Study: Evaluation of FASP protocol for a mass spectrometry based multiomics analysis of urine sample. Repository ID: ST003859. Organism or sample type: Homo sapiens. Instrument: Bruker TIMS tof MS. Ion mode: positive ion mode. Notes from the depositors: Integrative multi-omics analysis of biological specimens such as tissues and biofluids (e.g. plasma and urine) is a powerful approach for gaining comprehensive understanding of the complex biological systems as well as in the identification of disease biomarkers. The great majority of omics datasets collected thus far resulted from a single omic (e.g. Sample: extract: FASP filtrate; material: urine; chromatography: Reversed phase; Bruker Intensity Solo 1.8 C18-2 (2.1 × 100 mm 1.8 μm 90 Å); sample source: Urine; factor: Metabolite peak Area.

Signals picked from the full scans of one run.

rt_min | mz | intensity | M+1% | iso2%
7.05 | 275.102 | 7.2e3 | - | -
7.05 | 383.077 | 6.7e3 | - | -
7.05 | 413.036 | 5.3e3 | 32 | 34
7.05 | 65.001 | 5.3e3 | - | -
7.05 | 591.086 | 3.6e3 | 55 | 20
7.05 | 154.084 | 3.6e3 | - | -
7.05 | 272.089 | 2.5e3 | - | -
7.05 | 287.156 | 2.4e3 | - | -
7.05 | 95.048 | 1.9e3 | - | -
7.06 | 397.065 | 7.3e3 | 20 | -
7.06 | 381.076 | 5.7e3 | - | -
7.06 | 152.068 | 5.6e3 | 17 | -
7.06 | 164.068 | 5.4e3 | - | -
7.06 | 226.104 | 4.8e3 | - | -
7.06 | 74.014 | 4.1e3 | - | -
7.06 | 412.030 | 3.9e3 | - | -
7.06 | 381.089 | 3.5e3 | - | -
7.06 | 257.125 | 3.2e3 | - | -
7.06 | 560.144 | 3.1e3 | - | -
7.06 | 381.107 | 2.8e3 | 40 | -
7.06 | 70.064 | 2.7e3 | - | -
7.06 | 225.120 | 2.5e3 | - | -
7.06 | 134.058 | 2.1e3 | - | -
7.06 | 399.087 | 2.0e3 | - | -
7.06 | 561.147 | 1.8e3 | - | -
7.07 | 459.273 | 8.2e3 | - | -
7.07 | 362.080 | 5.4e3 | 14 | -
7.07 | 371.139 | 4.9e3 | 23 | -
7.07 | 349.134 | 4.0e3 | 20 | -
7.07 | 280.117 | 3.6e3 | - | -
7.07 | 594.093 | 2.0e3 | - | -
7.07 | 38.963 | 2.0e3 | - | -
7.07 | 360.124 | 1.9e3 | - | -
7.07 | 403.105 | 1.7e3 | - | -
7.08 | 481.255 | 7.8e3 | 27 | -
7.08 | 328.182 | 3.7e3 | 28 | -
7.08 | 138.089 | 2.8e3 | - | -
7.08 | 241.102 | 2.3e3 | - | -
7.08 | 401.136 | 2.0e3 | - | -
7.09 | 283.111 | 7.3e3 | - | -
7.09 | 394.203 | 2.8e3 | 28 | -
7.09 | 449.156 | 2.6e3 | - | -
7.09 | 62.059 | 2.3e3 | - | -
7.10 | 452.151 | 3.5e3 | 29 | 26
7.10 | 241.086 | 2.8e3 | - | -
7.10 | 330.131 | 2.6e3 | - | -
7.10 | 148.110 | 2.2e3 | - | -
7.10 | 339.100 | 1.8e3 | - | -
7.11 | 213.109 | 9.4e3 | 14 | 9
7.11 | 457.107 | 4.7e3 | 25 | -
7.11 | 309.137 | 4.6e3 | 24 | -
7.11 | 225.107 | 4.1e3 | - | -
7.11 | 297.141 | 3.9e3 | 27 | -
7.11 | 277.113 | 3.1e3 | 24 | -
7.11 | 356.093 | 2.9e3 | - | -
7.11 | 85.027 | 2.7e3 | - | -
7.11 | 336.153 | 2.7e3 | 36 | -
7.11 | 60.080 | 2.5e3 | - | -
7.11 | 393.074 | 2.4e3 | - | -
7.11 | 255.130 | 2.3e3 | - | -
7.11 | 342.112 | 2.2e3 | - | -
7.11 | 330.177 | 2.2e3 | - | -
7.12 | 616.217 | 2.3e3 | 37 | -
7.12 | 465.188 | 2.2e3 | - | -
7.12 | 284.091 | 2.2e3 | - | -
7.12 | 251.088 | 1.9e3 | - | -
7.13 | 233.125 | 2.8e3 | - | -
7.13 | 323.063 | 2.3e3 | - | -
7.14 | 191.115 | 4.2e3 | 14 | -
7.14 | 460.232 | 4.2e3 | 30 | -
7.14 | 197.125 | 3.9e3 | - | -
7.14 | 470.214 | 3.5e3 | 45 | -
7.14 | 192.099 | 3.1e3 | 21 | -
7.15 | 175.120 | 6.0e3 | 19 | -
7.15 | 379.206 | 5.2e3 | 26 | -
7.15 | 195.063 | 3.5e3 | - | -
7.15 | 516.201 | 3.0e3 | 35 | -
7.15 | 371.092 | 2.7e3 | 22 | -
7.15 | 259.071 | 2.5e3 | - | -
7.15 | 261.121 | 2.5e3 | - | -
7.15 | 318.177 | 2.3e3 | - | -
7.15 | 348.233 | 1.8e3 | - | -
7.16 | 514.258 | 2.2e3 | - | -
7.16 | 134.095 | 1.9e3 | - | -
7.17 | 301.081 | 7.6e3 | - | -
7.17 | 255.077 | 3.0e3 | - | -
7.17 | 296.181 | 2.8e3 | - | -
7.17 | 419.196 | 2.3e3 | - | -
7.17 | 62.014 | 2.3e3 | - | -
7.17 | 303.150 | 2.2e3 | 34 | -
7.17 | 132.100 | 2.0e3 | - | -
7.17 | 207.135 | 1.8e3 | - | -
7.18 | 373.144 | 3.9e3 | 30 | -
7.18 | 461.295 | 3.2e3 | 39 | -
7.18 | 490.279 | 1.9e3 | - | -
7.18 | 550.243 | 1.9e3 | - | -
7.18 | 202.141 | 1.9e3 | - | -
7.19 | 193.083 | 4.0e3 | - | -
7.19 | 197.115 | 3.5e3 | - | -
7.19 | 391.095 | 2.8e3 | 31 | -
7.19 | 637.324 | 2.8e3 | - | -
7.19 | 427.187 | 2.0e3 | 35 | -
7.20 | 223.093 | 3.3e3 | - | -
7.20 | 372.233 | 2.6e3 | - | -
7.20 | 277.149 | 2.0e3 | - | -
7.20 | 226.152 | 1.8e3 | - | -
7.20 | 463.171 | 1.7e3 | 45 | -
7.20 | 211.166 | 1.7e3 | - | -
7.21 | 403.191 | 3.4e3 | - | -
7.21 | 425.172 | 3.4e3 | 30 | -
7.21 | 324.104 | 3.0e3 | - | -
7.21 | 340.207 | 2.5e3 | - | -
7.21 | 165.052 | 2.2e3 | - | -
7.21 | 429.166 | 2.1e3 | - | -
7.22 | 145.026 | 7.0e3 | 14 | -
7.22 | 227.161 | 4.7e3 | 13 | -
7.22 | 369.076 | 3.6e3 | 22 | -
7.22 | 247.097 | 3.4e3 | - | -
7.22 | 149.057 | 3.0e3 | - | -
7.22 | 237.071 | 2.8e3 | - | -
7.22 | 294.166 | 2.0e3 | - | -
7.23 | 274.065 | 9.4e3 | - | -
7.23 | 525.281 | 7.8e3 | 30 | -
7.23 | 89.037 | 6.8e3 | - | -
7.23 | 380.176 | 5.3e3 | 36 | -
7.23 | 63.022 | 3.7e3 | - | -
7.23 | 306.169 | 3.2e3 | - | -
7.23 | 183.063 | 2.7e3 | - | -
7.23 | 183.099 | 2.7e3 | - | -
7.23 | 117.032 | 2.1e3 | - | -
7.23 | 215.100 | 1.7e3 | - | -
7.24 | 503.299 | 6.4e3 | 31 | -
7.24 | 79.053 | 4.7e3 | - | -
7.24 | 261.129 | 4.3e3 | - | -
7.24 | 209.151 | 3.0e3 | - | -
7.24 | 107.047 | 3.0e3 | - | -
7.24 | 61.007 | 2.9e3 | - | -
7.25 | 260.182 | 6.8e3 | 15 | -
7.25 | 468.143 | 6.3e3 | - | -
7.25 | 182.079 | 5.6e3 | - | -
7.25 | 388.227 | 4.3e3 | - | -
7.25 | 258.120 | 3.2e3 | 21 | -
7.25 | 357.113 | 2.8e3 | - | -
7.26 | 207.099 | 3.0e3 | - | -
7.26 | 290.192 | 2.0e3 | - | -
7.26 | 218.118 | 2.0e3 | - | -
7.27 | 211.141 | 7.0e3 | - | -
7.27 | 302.138 | 6.6e3 | - | -
7.27 | 175.084 | 3.1e3 | - | -
7.29 | 462.136 | 2.2e3 | - | -
7.29 | 269.133 | 2.2e3 | - | -
7.29 | 285.112 | 2.1e3 | - | -
7.29 | 353.080 | 1.8e3 | - | -
7.29 | 298.161 | 3.6e3 | - | -
7.29 | 354.223 | 2.0e3 | - | -
7.29 | 396.163 | 1.7e3 | - | -
7.31 | 129.064 | 8.4e3 | - | -
7.31 | 158.058 | 7.7e3 | - | -
7.31 | 374.248 | 4.5e3 | - | -
7.31 | 204.061 | 3.7e3 | - | -
7.31 | 288.101 | 3.6e3 | - | -
7.31 | 195.110 | 3.1e3 | - | -
7.31 | 251.181 | 2.2e3 | - | -
7.31 | 385.155 | 2.0e3 | - | -
7.31 | 290.138 | 1.9e3 | - | -
7.31 | 294.140 | 1.8e3 | - | -
7.31 | 147.074 | 7.1e3 | 13 | -
7.31 | 259.104 | 5.4e3 | 16 | -
7.31 | 241.094 | 4.2e3 | 22 | -
7.31 | 629.224 | 2.6e3 | 39 | -
7.31 | 504.258 | 1.7e3 | - | -
7.32 | 323.069 | 1.8e3 | - | -
7.33 | 236.089 | 2.2e3 | - | -
7.33 | 497.178 | 1.9e3 | - | -
7.34 | 244.115 | 4.7e3 | - | -
7.35 | 283.122 | 8.3e3 | 16 | -
7.35 | 431.091 | 7.3e3 | 23 | -
7.35 | 170.042 | 5.2e3 | 17 | -
7.35 | 360.208 | 5.0e3 | - | -
7.35 | 366.149 | 4.3e3 | 23 | -
7.35 | 393.135 | 4.1e3 | 39 | -
7.35 | 239.086 | 4.1e3 | 17 | -
7.35 | 243.130 | 2.0e3 | - | -
7.36 | 203.125 | 3.0e3 | - | -
7.36 | 369.113 | 3.0e3 | - | -
7.36 | 209.151 | 2.8e3 | - | -
7.36 | 345.165 | 2.7e3 | 37 | -
7.36 | 452.143 | 2.7e3 | - | -
7.37 | 496.175 | 7.0e3 | - | -
7.37 | 350.082 | 5.6e3 | 21 | -
7.37 | 569.306 | 4.6e3 | 34 | -
7.37 | 481.183 | 4.5e3 | - | -
7.37 | 181.131 | 3.3e3 | - | -
7.37 | 328.157 | 2.1e3 | - | -
7.37 | 199.141 | 2.1e3 | - | -
7.38 | 362.166 | 9.5e3 | 35 | 11
7.38 | 547.324 | 3.4e3 | 30 | -
7.38 | 167.104 | 3.1e3 | - | -
7.38 | 149.021 | 2.8e3 | - | -
7.38 | 444.229 | 2.2e3 | - | -
7.38 | 229.116 | 2.0e3 | - | -
7.38 | 224.052 | 1.7e3 | - | -
7.39 | 395.150 | 3.1e3 | - | -
7.39 | 453.180 | 2.5e3 | 35 | -
7.39 | 371.126 | 2.1e3 | - | -
7.39 | 243.110 | 1.8e3 | - | -
7.40 | 353.203 | 4.1e3 | 19 | -
7.40 | 338.192 | 3.7e3 | - | -
7.40 | 441.133 | 3.6e3 | - | -
7.40 | 149.094 | 2.8e3 | - | -
7.40 | 153.136 | 2.2e3 | - | -
7.41 | 328.207 | 9.7e3 | - | -
7.41 | 327.154 | 9.3e3 | - | -
7.41 | 209.125 | 6.3e3 | 21 | -
7.41 | 228.120 | 4.8e3 | - | -
7.41 | 84.043 | 4.4e3 | - | -
7.41 | 91.053 | 3.8e3 | - | -
7.41 | 561.186 | 3.7e3 | 41 | 17
7.41 | 265.977 | 3.0e3 | - | -
7.41 | 267.976 | 2.9e3 | - | -
7.41 | 65.038 | 2.8e3 | - | -
7.41 | 295.129 | 2.6e3 | 34 | -
7.41 | 333.113 | 2.4e3 | - | -
7.41 | 285.002 | 2.2e3 | - | -
7.41 | 252.156 | 2.1e3 | - | -
7.41 | 283.004 | 1.9e3 | - | -
7.41 | 336.187 | 1.8e3 | - | -
7.42 | 162.053 | 9.6e3 | 16 | -
7.42 | 216.156 | 3.7e3 | - | -
7.42 | 277.150 | 3.4e3 | - | -
7.42 | 556.231 | 2.5e3 | - | -
7.42 | 405.168 | 2.1e3 | - | -
7.42 | 118.063 | 2.1e3 | - | -
7.42 | 539.205 | 2.0e3 | 50 | -
7.42 | 355.096 | 2.0e3 | - | -
7.42 | 317.210 | 1.9e3 | - | -
7.42 | 137.058 | 1.9e3 | - | -
7.43 | 423.192 | 4.8e3 | 28 | -
7.43 | 227.135 | 3.7e3 | - | -
7.43 | 341.203 | 1.9e3 | - | -
7.44 | 329.170 | 9.7e3 | 22 | -
7.44 | 352.206 | 4.2e3 | - | -
7.44 | 255.130 | 3.8e3 | - | -
7.44 | 157.084 | 3.5e3 | - | -
7.44 | 319.122 | 2.2e3 | - | -
7.44 | 371.092 | 3.9e3 | - | -
7.44 | 196.058 | 3.7e3 | - | -
7.44 | 523.210 | 3.2e3 | 39 | -
7.44 | 121.026 | 2.6e3 | - | -
7.44 | 237.119 | 2.6e3 | - | -
7.44 | 166.084 | 2.5e3 | - | -
7.44 | 482.159 | 2.5e3 | 38 | -
7.44 | 218.039 | 2.0e3 | - | -
7.45 | 212.144 | 5.9e3 | 17 | -
7.45 | 301.117 | 5.3e3 | - | -
7.45 | 195.062 | 4.1e3 | - | -
7.45 | 256.187 | 2.0e3 | - | -
7.45 | 323.119 | 1.9e3 | 26 | -
7.46 | 361.067 | 2.6e3 | - | -
7.46 | 351.064 | 2.2e3 | - | -
7.46 | 221.078 | 2.2e3 | - | -
7.46 | 138.089 | 2.1e3 | - | -
7.47 | 144.042 | 2.3e3 | - | -
7.47 | 153.125 | 1.8e3 | - | -
7.48 | 361.135 | 7.6e3 | 25 | -
7.48 | 70.064 | 4.5e3 | - | -
7.48 | 369.147 | 2.8e3 | 33 | -
7.48 | 182.079 | 2.5e3 | - | -
7.48 | 146.058 | 2.5e3 | - | -
7.48 | 338.082 | 2.3e3 | - | -
7.48 | 179.068 | 2.1e3 | - | -
7.48 | 278.098 | 1.8e3 | - | -
7.49 | 225.156 | 5.1e3 | - | -
7.49 | 304.153 | 3.4e3 | - | -
7.49 | 414.196 | 3.1e3 | 35 | -
7.49 | 320.072 | 2.3e3 | - | -
7.49 | 609.379 | 2.2e3 | 30 | -
7.49 | 243.167 | 2.2e3 | - | -
7.49 | 76.038 | 1.9e3 | - | -
7.50 | 213.109 | 5.6e3 | - | -
7.50 | 281.109 | 5.1e3 | 26 | -
7.50 | 369.113 | 3.8e3 | 34 | -
7.50 | 170.042 | 2.9e3 | - | -
7.50 | 313.139 | 2.2e3 | - | -
7.50 | 61.006 | 2.1e3 | - | -
7.51 | 391.094 | 3.3e3 | 28 | -
7.51 | 189.052 | 2.1e3 | - | -
7.52 | 608.377 | 6.8e3 | - | -
7.52 | 360.208 | 4.1e3 | 22 | -
7.52 | 613.332 | 2.7e3 | 37 | -
7.52 | 468.235 | 2.3e3 | 37 | -
7.52 | 303.090 | 2.2e3 | - | -
7.52 | 316.150 | 2.1e3 | - | -
7.52 | 368.202 | 2.0e3 | - | -
7.53 | 372.233 | 8.8e3 | 19 | -
7.54 | 405.076 | 8.6e3 | 26 | -
7.54 | 358.217 | 4.9e3 | 20 | -
7.54 | 559.267 | 2.4e3 | 41 | -
7.54 | 167.068 | 1.8e3 | - | -
7.54 | 281.145 | 1.8e3 | - | -
7.55 | 277.114 | 3.9e3 | - | -
7.55 | 427.058 | 3.0e3 | 26 | -
7.55 | 210.073 | 2.6e3 | - | -
7.55 | 331.098 | 2.4e3 | - | -
7.55 | 612.239 | 2.4e3 | 52 | -
7.56 | 411.121 | 2.4e3 | 28 | -
7.56 | 107.047 | 1.9e3 | - | -
7.56 | 292.057 | 1.8e3 | - | -
7.57 | 227.172 | 4.6e3 | 13 | -
7.57 | 342.197 | 3.9e3 | - | -
7.57 | 189.109 | 2.3e3 | - | -
7.58 | 135.042 | 4.3e3 | - | -
7.58 | 387.121 | 3.4e3 | - | -
7.58 | 239.136 | 3.0e3 | - | -
7.58 | 157.062 | 2.8e3 | - | -
7.58 | 62.059 | 2.5e3 | - | -
7.58 | 220.133 | 2.4e3 | - | -
7.58 | 232.055 | 2.0e3 | - | -
7.58 | 120.064 | 1.9e3 | - | -
7.58 | 314.112 | 1.7e3 | - | -
7.59 | 308.078 | 7.6e3 | - | -
7.59 | 194.063 | 7.3e3 | - | -
7.59 | 46.065 | 3.7e3 | - | -
7.59 | 220.094 | 3.1e3 | - | -
7.59 | 205.083 | 3.1e3 | - | -
7.59 | 383.125 | 3.1e3 | - | -
7.59 | 159.027 | 2.9e3 | - | -
7.59 | 84.043 | 2.7e3 | - | -
7.59 | 192.099 | 2.1e3 | - | -
7.59 | 354.222 | 2.1e3 | - | -
7.59 | 211.130 | 1.9e3 | - | -
7.60 | 265.102 | 2.3e3 | - | -
7.60 | 446.141 | 2.3e3 | - | -
7.60 | 145.062 | 1.8e3 | - | -
7.60 | 335.069 | 1.8e3 | - | -
7.61 | 369.233 | 8.5e3 | 25 | -
7.61 | 350.082 | 8.1e3 | 17 | -
7.61 | 433.107 | 7.5e3 | 27 | -
7.61 | 174.053 | 4.7e3 | - | -
7.61 | 257.077 | 4.2e3 | - | -
7.61 | 128.060 | 1.8e3 | - | -
7.62 | 373.143 | 1.8e3 | - | -
7.62 | 291.082 | 1.8e3 | - | -
7.63 | 458.250 | 3.4e3 | 42 | -
7.63 | 474.246 | 2.5e3 | 30 | -
7.63 | 318.223 | 2.5e3 | - | -
7.63 | 141.016 | 1.8e3 | - | -
7.63 | 324.140 | 1.8e3 | - | -
7.64 | 199.018 | 8.6e3 | 8 | -
7.64 | 203.067 | 5.8e3 | - | -
7.64 | 591.160 | 5.0e3 | - | -
7.64 | 238.104 | 4.8e3 | - | -
7.64 | 173.057 | 4.1e3 | - | -
7.64 | 211.166 | 3.6e3 | 26 | -
7.64 | 250.076 | 3.4e3 | - | -
7.64 | 305.182 | 3.3e3 | 17 | -
7.64 | 652.402 | 3.1e3 | 42 | -
7.64 | 175.073 | 3.0e3 | - | -
7.64 | 407.138 | 1.8e3 | - | -
7.64 | 74.059 | 1.8e3 | - | -
7.64 | 231.062 | 8.6e3 | 17 | -
7.64 | 185.057 | 7.0e3 | - | -
7.64 | 148.058 | 5.6e3 | - | -
7.64 | 121.063 | 4.5e3 | - | -
7.64 | 248.088 | 3.8e3 | - | -
7.64 | 237.069 | 3.5e3 | - | -
7.64 | 193.156 | 2.7e3 | - | -
7.64 | 177.037 | 2.2e3 | - | -
7.64 | 323.048 | 1.8e3 | - | -
7.65 | 413.144 | 2.7e3 | 62 | -
7.66 | 175.146 | 4.6e3 | - | -
7.66 | 514.257 | 2.1e3 | 49 | -
7.66 | 338.228 | 1.9e3 | - | -
7.66 | 349.085 | 1.9e3 | - | -
7.67 | 475.319 | 9.6e3 | 25 | 6
7.67 | 326.192 | 5.8e3 | 25 | -
7.67 | 285.181 | 5.7e3 | - | -
7.67 | 334.087 | 4.5e3 | - | -
7.67 | 327.102 | 3.1e3 | - | -
7.67 | 387.196 | 2.6e3 | 34 | -
7.67 | 429.206 | 1.9e3 | - | -
7.67 | 484.178 | 1.8e3 | 45 | -
7.68 | 345.149 | 3.4e3 | 23 | -
7.68 | 237.181 | 2.4e3 | - | -
7.69 | 381.170 | 3.0e3 | - | -
7.69 | 325.128 | 2.1e3 | - | -
7.69 | 435.246 | 1.9e3 | - | -
7.71 | 187.130 | 7.0e3 | 10 | -
7.71 | 215.125 | 5.7e3 | - | -
7.71 | 496.175 | 5.1e3 | - | -
7.71 | 301.139 | 2.2e3 | - | -
7.71 | 85.027 | 1.7e3 | - | -
7.72 | 205.141 | 6.5e3 | 18 | -
7.72 | 431.091 | 6.5e3 | 21 | -
7.72 | 376.264 | 4.3e3 | - | -
7.72 | 51.022 | 3.3e3 | - | -
7.72 | 60.080 | 2.6e3 | - | -
7.73 | 303.151 | 8.0e3 | - | -
7.73 | 169.120 | 7.7e3 | - | -
7.73 | 184.094 | 7.6e3 | 13 | -
